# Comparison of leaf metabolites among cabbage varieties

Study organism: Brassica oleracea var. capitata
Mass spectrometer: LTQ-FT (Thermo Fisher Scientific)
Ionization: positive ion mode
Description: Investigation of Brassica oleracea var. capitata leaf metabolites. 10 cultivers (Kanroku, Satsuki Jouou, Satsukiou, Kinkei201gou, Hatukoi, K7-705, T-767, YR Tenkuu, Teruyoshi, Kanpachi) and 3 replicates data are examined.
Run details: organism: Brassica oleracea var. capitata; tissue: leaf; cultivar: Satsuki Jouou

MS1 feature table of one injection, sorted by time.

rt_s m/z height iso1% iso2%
12 235.180 2.4e5 - -
19 235.180 3.5e5 - -
19 540.613 1.2e5 - -
19 311.001 1.1e5 - -
19 267.951 8.1e4 - -
19 609.238 6.2e4 - -
26 308.001 4.5e5 - -
26 311.001 6.1e4 - -
40 308.002 2.8e5 - -
44 235.180 3.4e5 4 -
44 311.995 2.4e5 - -
44 311.001 1.3e5 - -
44 609.269 1.2e5 - -
44 309.004 1.2e5 - -
44 540.612 9.5e4 - -
50 609.281 2.5e6 30 6
50 810.417 1.1e6 83 -
50 308.001 1.1e6 - -
50 309.998 8.6e5 - -
50 235.180 4.3e5 19 -
50 311.995 3.0e5 17 7
50 376.038 1.7e5 18 4
50 540.613 1.6e5 62 -
50 267.951 1.0e5 - -
50 818.415 1.0e5 30 -
50 265.954 9.2e4 - -
52 308.002 2.8e5 - -
56 235.180 3.3e5 - -
56 376.038 1.2e5 11 10
57 1101.699 3.6e5 64 -
57 810.399 1.8e5 100 -
57 810.373 1.7e5 85 -
57 811.921 1.2e5 12 -
57 309.995 1.0e5 8 8
57 307.994 8.8e4 - -
57 818.915 8.8e4 - -
57 309.991 8.5e4 9 10
57 267.951 8.2e4 - -
57 609.302 8.2e4 32 -
57 235.179 7.9e4 - -
57 625.276 7.4e4 - -
57 610.259 6.2e4 - -
67 378.035 8.9e4 - -
71 235.180 2.8e5 - -
71 810.373 1.6e5 81 -
71 810.399 1.5e5 48 10
71 307.998 1.2e5 - -
71 818.413 7.9e4 76 -
71 1103.704 6.4e4 - -
72 810.416 8.1e5 82 -
72 311.001 1.2e5 - -
72 378.035 9.1e4 - -
72 265.954 7.9e4 - -
72 540.612 7.2e4 55 -
89 376.038 7.3e4 - -
98 376.038 9.2e4 - -
100 378.035 7.3e4 - -
100 311.001 6.6e4 - -
104 609.281 2.0e6 28 6
104 810.417 1.0e6 87 -
104 308.001 8.8e5 1 80
104 311.995 2.3e5 17 7
104 376.038 1.4e5 16 87
104 810.374 1.3e5 82 -
104 309.004 1.2e5 4 -
104 540.613 1.0e5 67 -
104 818.414 8.9e4 80 -
104 265.954 8.1e4 - -
104 267.951 7.0e4 - -
104 625.276 6.5e4 - -
116 810.416 7.1e5 91 -
116 308.000 6.8e5 3 4
116 235.180 2.8e5 8 -
116 810.399 1.6e5 89 -
116 810.373 1.5e5 84 -
116 307.998 1.3e5 16 51
116 376.038 1.1e5 - -
116 609.269 1.1e5 - -
116 311.001 9.5e4 - -
116 378.035 9.3e4 - -
116 307.994 8.8e4 - -
116 267.951 7.8e4 - -
116 818.414 7.4e4 83 -
116 540.612 6.2e4 87 -
124 308.002 2.0e5 13 -
128 235.180 2.1e5 - -
128 311.995 1.0e5 - -
144 235.180 2.6e5 4 -
144 376.039 1.0e5 14 -
149 609.281 2.7e6 28 6
149 810.417 1.4e6 85 -
149 308.001 1.1e6 1 79
149 1101.701 3.8e5 63 22
149 311.995 2.8e5 17 8
149 376.038 1.7e5 8 99
149 540.613 1.4e5 66 -
149 309.004 1.4e5 - -
149 818.415 1.3e5 60 -
149 267.951 1.1e5 - -
149 265.954 9.2e4 - -
